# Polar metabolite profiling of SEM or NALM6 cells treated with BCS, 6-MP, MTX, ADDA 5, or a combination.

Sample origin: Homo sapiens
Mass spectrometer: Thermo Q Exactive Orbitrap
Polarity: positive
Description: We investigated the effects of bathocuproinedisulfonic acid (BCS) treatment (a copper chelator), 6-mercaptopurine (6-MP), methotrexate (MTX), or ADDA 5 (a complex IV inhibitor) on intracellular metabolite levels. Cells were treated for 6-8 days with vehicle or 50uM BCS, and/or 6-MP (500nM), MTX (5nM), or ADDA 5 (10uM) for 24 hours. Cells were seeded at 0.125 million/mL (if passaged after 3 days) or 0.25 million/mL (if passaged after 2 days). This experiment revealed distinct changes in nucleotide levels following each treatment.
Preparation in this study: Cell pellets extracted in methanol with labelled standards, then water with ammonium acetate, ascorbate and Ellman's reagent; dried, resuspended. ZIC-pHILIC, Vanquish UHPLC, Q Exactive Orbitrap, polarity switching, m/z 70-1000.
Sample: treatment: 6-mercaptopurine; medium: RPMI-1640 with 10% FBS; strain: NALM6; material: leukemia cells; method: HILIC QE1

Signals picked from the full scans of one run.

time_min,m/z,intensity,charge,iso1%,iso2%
2.30,289.066,2.8e6,1,12,-
2.30,273.071,1.7e6,-,-,-
2.30,257.076,1.2e6,-,-,-
2.30,311.048,1.1e6,-,-,-
2.30,124.082,1.1e6,-,-,-
2.33,239.148,4.2e6,1,11,-
2.33,256.175,1.1e6,-,-,-
2.36,239.061,2.1e6,-,-,-
2.36,283.029,1.3e6,-,-,-
2.38,239.066,2.0e8,1,11,1
2.38,195.076,1.8e7,1,10,-
2.38,325.102,1.4e7,1,15,2
2.38,238.082,9.9e6,1,10,-
2.38,250.118,5.7e6,1,10,-
2.38,279.097,4.0e6,1,16,-
2.38,118.086,3.0e6,-,-,-
2.38,133.076,2.8e6,1,9,-
2.38,241.081,2.6e6,1,14,-
2.38,323.086,2.4e6,1,15,-
2.38,347.084,2.1e6,1,19,-
2.38,151.086,1.9e6,1,9,-
2.38,404.075,1.5e6,-,-,-
2.38,240.063,1.4e6,-,-,-
2.38,196.096,9.9e5,-,-,-
2.38,431.036,9.8e5,-,-,-
2.41,366.074,4.5e7,1,17,4
2.41,192.159,9.0e6,1,12,-
2.41,124.063,6.8e6,1,5,-
2.41,388.056,4.4e6,1,16,-
2.41,269.099,4.2e6,1,15,-
2.41,177.065,2.4e6,1,10,-
2.41,269.112,1.9e6,1,15,-
2.41,340.113,1.8e6,1,17,-
2.41,212.094,1.7e6,-,-,-
2.41,554.106,1.5e6,1,26,-
2.41,547.058,1.3e6,1,29,-
2.41,341.097,1.1e6,-,-,-
2.41,239.078,1.1e6,-,-,-
2.41,404.030,1.0e6,-,-,-
2.44,294.053,4.3e6,1,15,6
2.44,178.097,1.6e6,-,-,-
2.44,184.060,1.2e6,-,-,-
2.46,355.113,1.5e7,1,15,2
2.46,195.122,1.1e7,1,8,-
2.46,377.095,5.4e6,1,14,-
2.46,212.055,1.8e6,-,-,-
2.46,206.092,1.2e6,-,-,-
2.49,137.071,8.7e6,1,10,-
2.49,121.076,5.8e6,1,8,-
2.52,114.091,2.3e6,-,-,-
2.52,167.089,1.6e6,-,-,-
2.52,139.086,1.3e6,-,-,-
2.52,167.073,1.2e6,-,-,-
2.52,167.087,1.1e6,-,-,-
2.54,125.084,2.6e6,-,-,-
2.54,168.078,1.6e6,1,10,-
2.57,167.081,2.2e8,1,9,-
2.57,190.097,1.4e6,-,-,-
2.57,217.081,1.4e6,-,-,-
2.60,149.071,2.3e7,1,8,-
2.60,136.063,2.7e6,-,-,-
2.60,341.141,2.3e6,1,15,-
2.60,417.020,1.6e6,-,-,-
2.60,167.074,1.6e6,-,-,-
2.60,167.075,1.6e6,-,-,-
2.60,120.068,1.2e6,-,-,-
2.60,267.097,9.7e5,1,16,-
2.68,124.087,3.2e8,1,6,-
2.68,169.097,7.0e6,1,8,-
2.68,151.096,5.6e6,1,7,-
2.68,125.084,3.3e6,1,7,-
2.68,140.081,1.2e6,-,-,-
2.68,153.077,1.1e6,-,-,-
2.68,189.113,1.0e6,-,-,-
2.70,197.092,9.4e6,1,9,-
2.70,251.102,3.8e6,1,13,-
2.70,298.096,3.5e6,1,12,5
2.70,125.071,3.1e6,1,7,-
2.70,280.136,2.7e6,-,-,-
2.70,99.079,2.5e6,-,-,-
2.70,74.096,2.4e6,-,-,-
2.70,100.063,1.8e6,-,-,-
2.70,85.039,1.7e6,-,-,-
2.70,266.113,1.7e6,-,-,-
2.70,227.066,1.6e6,-,-,-
2.70,396.085,1.3e6,1,24,-
2.70,168.123,1.3e6,-,-,-
2.70,199.107,1.1e6,-,-,-
2.70,355.004,1.1e6,1,20,-
2.70,102.127,1.0e6,-,-,-
2.76,183.076,6.4e6,1,9,-
2.78,155.081,1.9e7,-,-,-
2.78,124.063,3.8e6,1,6,-
2.78,268.128,1.2e6,1,13,-
2.78,225.086,1.1e6,-,-,-
2.81,95.060,1.6e6,-,-,-
2.84,98.071,2.0e7,-,-,-
2.84,123.079,3.7e6,-,-,-
2.84,124.082,3.2e6,-,-,-
2.84,124.083,2.4e6,-,-,-
2.84,81.045,1.8e6,-,-,-
2.84,82.052,1.3e6,-,-,-
2.84,124.093,1.1e6,-,-,-
2.84,179.092,1.0e6,-,-,-
2.86,155.081,3.9e7,1,8,-
2.86,79.021,1.5e7,-,-,-
2.86,111.055,4.8e6,1,7,-
2.86,256.092,2.1e6,-,-,-
2.86,418.069,1.2e6,1,32,-
2.86,460.203,1.0e6,1,37,-
2.89,186.076,8.6e6,1,8,-
2.89,297.107,1.7e6,1,19,-
2.89,211.071,1.4e6,-,-,-
2.89,243.097,1.4e6,-,-,-
2.92,470.031,2.1e6,1,22,-
2.94,79.021,3.9e7,1,2,5
2.94,279.058,4.0e6,1,9,-
2.94,466.907,3.0e6,1,18,19
2.94,325.102,2.8e6,1,18,-
2.94,382.069,1.6e6,1,24,-
2.94,228.097,1.4e6,-,-,-
2.94,227.102,1.1e6,-,-,-
2.94,271.092,9.5e5,-,-,-
2.97,123.055,3.8e6,1,7,-
2.97,335.105,3.4e6,1,16,7
2.97,445.108,2.1e6,1,18,-
2.97,353.116,9.9e5,1,20,-
3.00,313.102,6.9e6,1,14,-
3.00,83.060,4.0e6,1,4,-
3.00,232.154,3.5e6,1,14,-
3.00,373.123,2.7e6,1,16,-
3.00,141.065,2.6e6,-,-,-
3.00,269.112,1.4e6,1,19,-
3.00,873.921,1.3e6,1,40,38
3.00,201.086,1.1e6,-,-,-
3.00,257.112,1.0e6,-,-,-
3.00,240.080,1.0e6,-,-,-
3.02,79.021,2.9e7,1,3,-
3.02,168.065,1.9e6,1,11,-
3.02,102.055,1.3e6,-,-,-
3.05,213.086,9.1e6,1,10,-
3.05,450.932,6.5e6,-,-,-
3.05,195.076,6.5e6,1,9,-
3.05,477.949,4.1e6,-,-,-
3.05,165.065,2.1e6,-,-,-
3.05,177.065,1.5e6,-,-,-
3.10,123.079,2.0e6,-,-,-
3.13,451.936,1.2e6,-,-,-
3.16,445.977,6.0e7,1,16,13
3.16,139.086,1.3e6,-,-,-
3.16,410.940,1.3e6,-,-,-
3.18,185.092,3.9e8,1,9,-
3.18,167.081,4.9e7,-,-,-
3.18,149.071,2.7e7,1,9,-
3.18,121.076,3.4e6,1,7,-
3.18,120.068,3.2e6,1,6,9
3.18,186.089,2.3e6,-,-,-
3.18,140.070,1.5e6,-,-,-
3.18,169.060,1.1e6,-,-,-
3.18,193.077,1.0e6,-,-,-
3.18,329.097,1.0e6,1,18,-
3.21,123.079,1.8e6,-,-,-
3.21,124.091,1.3e6,-,-,-
3.24,100.063,1.3e6,-,-,-
3.26,185.101,1.7e6,-,-,-
3.29,360.111,1.5e6,-,-,-
3.34,170.081,4.4e6,-,-,-
3.34,143.081,2.1e6,-,-,-
3.34,142.050,1.7e6,-,-,-
3.34,127.086,1.6e6,-,-,-
3.34,136.087,1.2e6,-,-,-
3.37,166.097,5.7e7,1,9,-
3.37,215.102,2.4e7,1,10,-
3.37,359.108,1.0e7,-,-,-
3.37,438.059,5.2e6,1,16,4
3.37,202.070,3.5e6,-,-,-
3.37,190.097,3.3e6,-,-,-
3.37,260.112,2.3e6,1,10,-
3.37,184.060,2.0e6,-,-,-
3.37,196.060,1.9e6,-,-,-
3.37,341.097,1.5e6,1,15,-
3.39,257.076,1.2e8,1,11,1
3.39,113.071,6.3e7,1,5,-
3.39,95.060,7.2e6,1,6,-
3.39,171.076,4.3e6,-,-,-
3.39,271.092,1.2e6,-,-,-
3.50,143.081,5.2e6,-,-,-
3.50,174.076,4.7e6,1,9,-
3.50,95.060,4.0e6,-,-,-
3.53,343.113,2.2e7,1,16,2
3.53,220.117,3.3e6,1,10,-
3.53,180.086,2.9e6,1,6,-
3.53,304.299,1.8e6,1,20,-
3.53,285.053,1.2e6,1,13,-
3.53,153.065,1.2e6,-,-,-
3.53,301.102,1.1e6,-,-,-
3.55,124.092,1.0e6,-,-,-
3.61,232.081,5.0e7,1,10,1
3.61,172.060,5.5e6,1,7,-
3.61,214.070,4.3e6,1,8,-
3.61,120.080,1.3e6,-,-,-
3.61,140.034,1.0e6,-,-,-
3.63,124.091,1.1e6,-,-,-
3.63,124.082,1.1e6,-,-,-
3.66,98.071,7.6e6,-,-,-
3.66,100.063,1.4e6,-,-,-
3.66,99.079,1.3e6,-,-,-
3.68,197.092,1.7e6,1,12,-
3.68,157.097,1.5e6,-,-,-
3.74,104.070,2.5e6,1,6,-
3.79,143.081,1.3e7,1,6,-
3.82,136.061,1.4e7,1,6,-
3.84,120.080,7.3e6,1,8,-
3.84,186.076,3.8e6,1,11,-
3.84,814.932,2.5e6,1,41,-
3.84,168.065,1.9e6,1,9,-
3.84,811.974,1.8e6,1,31,13
3.84,253.104,1.8e6,1,21,-
3.84,172.106,1.7e6,-,-,-
3.84,245.113,1.2e6,1,10,-
3.84,126.101,9.7e5,-,-,-
3.87,176.113,1.6e7,-,-,-
3.87,204.086,1.2e7,1,7,1
3.87,166.086,9.0e6,1,9,-
3.87,129.104,7.8e6,-,-,-
3.87,175.110,1.6e6,-,-,-
3.87,130.050,1.4e6,-,-,-
3.87,287.123,1.1e6,1,13,-
3.98,180.065,1.1e7,1,10,-
3.98,289.055,6.9e6,1,13,2
3.98,117.085,6.1e6,-,-,-
3.98,230.113,3.0e6,1,9,-
3.98,198.076,1.5e6,-,-,-
4.00,156.065,3.1e6,1,8,-
4.06,123.079,2.4e6,-,-,-
4.06,192.086,1.2e6,-,-,-
4.08,165.065,1.1e6,-,-,-
4.11,139.119,1.7e6,-,-,-
4.13,184.060,2.8e6,-,-,-
4.13,278.086,2.0e6,1,13,-
4.13,74.060,1.8e6,-,-,-
4.21,201.086,3.4e7,1,8,1
4.21,98.071,8.7e6,1,4,-
4.21,183.076,8.2e6,1,10,1
4.21,173.092,6.1e6,-,-,-
4.21,241.027,4.2e6,1,11,5
4.21,86.096,1.8e6,-,-,-
4.21,99.079,1.1e6,-,-,-
4.24,120.065,2.2e6,-,-,-
4.24,124.091,1.4e6,-,-,-
4.27,148.060,9.9e6,1,6,-
4.32,185.092,1.8e7,-,-,-
4.32,138.055,4.6e6,1,8,-
4.32,86.096,2.8e6,-,-,-
4.32,100.063,1.6e6,-,-,-
4.32,124.063,1.1e6,-,-,-
4.35,168.065,1.6e7,1,8,-
4.35,150.055,2.1e6,1,8,-
4.40,186.076,5.3e7,1,8,1
4.40,173.092,1.9e7,1,8,1
4.40,155.081,2.2e6,1,9,-
4.43,132.102,1.4e7,-,-,-
4.43,255.043,8.3e6,1,9,4
4.43,157.060,3.2e6,1,7,-
4.43,202.070,1.4e6,1,8,-
4.43,168.011,1.1e6,-,-,-
4.43,275.123,9.7e5,1,16,-
4.45,139.119,1.0e7,-,-,-
4.53,124.087,2.0e8,1,6,-
4.53,125.084,2.3e6,-,-,-
4.58,809.977,7.7e6,1,37,-
4.58,111.055,3.7e6,1,7,-
4.58,129.065,1.5e6,1,8,-
4.61,414.005,5.8e7,1,16,8
4.61,378.968,1.1e6,-,-,-
4.66,336.023,1.1e6,-,-,-
4.72,124.087,1.3e8,-,-,-
4.80,438.059,3.5e7,1,20,3
4.80,415.097,1.5e7,1,18,3
4.80,287.087,7.7e6,1,11,-
4.80,125.090,5.6e6,-,-,-
4.80,431.092,2.7e6,1,17,-
4.80,285.071,2.3e6,1,11,-
4.80,245.076,1.9e6,1,10,-
4.80,246.060,1.9e6,1,7,-
4.80,171.076,1.4e6,-,-,-
4.80,359.108,1.2e6,1,15,-
4.82,132.102,1.6e7,1,7,-
4.82,139.119,1.1e7,-,-,-
4.82,86.096,5.3e6,1,7,-
4.82,92.110,2.7e6,-,-,-
4.85,118.086,9.5e6,1,5,-
4.85,231.097,7.3e6,1,9,-
4.85,104.070,3.1e6,1,5,-
4.85,337.030,2.8e6,1,15,11
4.85,418.960,2.7e6,-,-,-
4.85,192.086,2.3e6,1,9,-
4.85,207.076,1.9e6,1,10,-
4.85,273.071,1.7e6,1,11,-
4.85,445.108,1.7e6,1,19,-
4.85,220.081,1.4e6,-,-,-
4.85,100.063,1.2e6,-,-,-
4.88,262.091,2.0e6,1,12,-
4.90,263.075,2.2e6,1,12,-
4.90,112.050,2.1e6,-,-,-
4.90,88.075,1.8e6,-,-,-
4.90,786.599,1.0e6,-,-,-
4.93,250.091,5.7e6,1,10,3
4.93,127.061,5.5e6,1,4,-
4.93,158.044,3.2e6,1,7,-
4.93,213.086,1.6e6,1,18,-
4.93,245.065,1.1e6,1,12,-
5.01,127.061,4.5e6,-,-,-
5.01,138.048,4.3e6,-,-,-
5.01,133.031,1.1e6,-,-,-
5.01,216.133,1.0e6,-,-,-
5.04,196.060,1.6e7,1,10,-
5.04,150.058,5.0e6,1,6,5
5.04,188.070,2.4e6,1,13,-
5.06,156.072,1.0e7,-,-,-
5.06,125.084,1.5e6,-,-,-
5.09,199.107,1.6e6,-,-,-
5.12,203.102,2.5e7,1,9,6
5.12,214.070,4.7e6,1,10,9
5.12,180.065,1.6e6,1,11,-
5.14,216.086,5.0e7,1,9,1
5.14,198.076,3.5e6,1,9,-
5.14,138.055,3.1e6,1,7,-
5.30,101.071,9.6e5,-,-,-
5.33,100.063,1.0e6,-,-,-
5.36,380.090,1.5e6,1,18,-
5.38,176.091,1.4e6,1,8,-
5.38,225.086,9.8e5,1,11,-
5.41,125.090,1.3e7,-,-,-
5.41,141.065,5.7e6,1,6,-
5.41,125.084,2.2e6,1,6,-
5.41,90.055,2.0e6,-,-,-
5.41,124.091,1.7e6,-,-,-
5.41,123.079,1.3e6,-,-,-
5.44,159.076,3.6e6,1,7,-
5.49,102.055,1.2e7,1,5,-
5.65,233.076,9.9e5,-,-,-
5.70,182.190,1.5e6,-,-,-
5.73,118.086,4.4e6,-,-,-
5.73,158.154,3.6e6,-,-,-
5.73,124.099,2.2e6,-,-,-
5.73,300.068,1.1e6,1,12,-
5.86,178.122,2.3e6,1,10,-
5.92,70.065,9.7e5,-,-,-
5.97,116.070,5.0e7,1,6,-
5.97,122.084,7.2e6,-,-,-
6.00,125.090,8.4e6,-,-,-
6.00,125.084,1.2e6,-,-,-
6.02,158.154,5.9e6,1,10,-
6.08,84.044,2.0e6,-,-,-
6.10,120.065,6.8e7,1,5,1
6.10,257.076,1.4e7,1,11,-
6.10,276.071,8.2e6,1,12,5
6.10,273.071,3.4e6,1,9,-
6.10,454.054,2.1e6,1,17,-
6.10,282.083,1.7e6,-,-,-
6.10,379.046,1.6e6,-,-,-
6.10,358.124,1.5e6,-,-,-
6.10,245.076,1.5e6,-,-,-
6.10,387.103,1.5e6,1,16,-
6.10,361.123,1.3e6,-,-,-
6.10,271.092,1.1e6,-,-,-
6.10,103.039,1.1e6,-,-,-
6.13,157.060,9.0e6,1,7,-
6.13,275.087,8.1e6,1,13,-
6.13,303.082,3.7e6,1,14,-
6.13,139.050,3.2e6,-,-,-
6.13,289.102,1.1e6,-,-,-
6.13,306.081,1.1e6,-,-,-
6.16,538.004,1.9e6,1,24,12
6.16,219.097,1.1e6,-,-,-
6.16,233.065,1.0e6,-,-,-
6.18,247.092,4.7e6,-,-,-
6.18,430.091,4.0e6,1,29,-
6.18,217.081,3.1e6,1,9,-
6.18,304.066,2.6e6,1,13,-
6.18,231.097,2.0e6,1,10,-
6.18,187.071,1.4e6,-,-,-
6.18,382.134,1.2e6,-,-,-
6.18,378.139,1.2e6,-,-,-
6.18,201.086,1.1e6,-,-,-
6.18,127.050,1.0e6,-,-,-
6.18,195.076,9.6e5,-,-,-
6.18,258.060,9.6e5,-,-,-
6.29,256.092,4.4e7,1,11,1
6.29,274.103,8.5e6,1,10,3
6.29,229.081,6.3e6,1,8,-
6.29,245.065,5.6e6,1,10,-
6.29,415.080,5.5e6,1,16,-
6.29,212.102,5.2e6,1,9,-
6.29,145.099,2.7e6,-,-,-
6.29,125.084,2.4e6,-,-,-
6.29,174.084,2.1e6,-,-,-
6.29,230.113,2.1e6,1,10,-
6.29,124.082,1.7e6,-,-,-
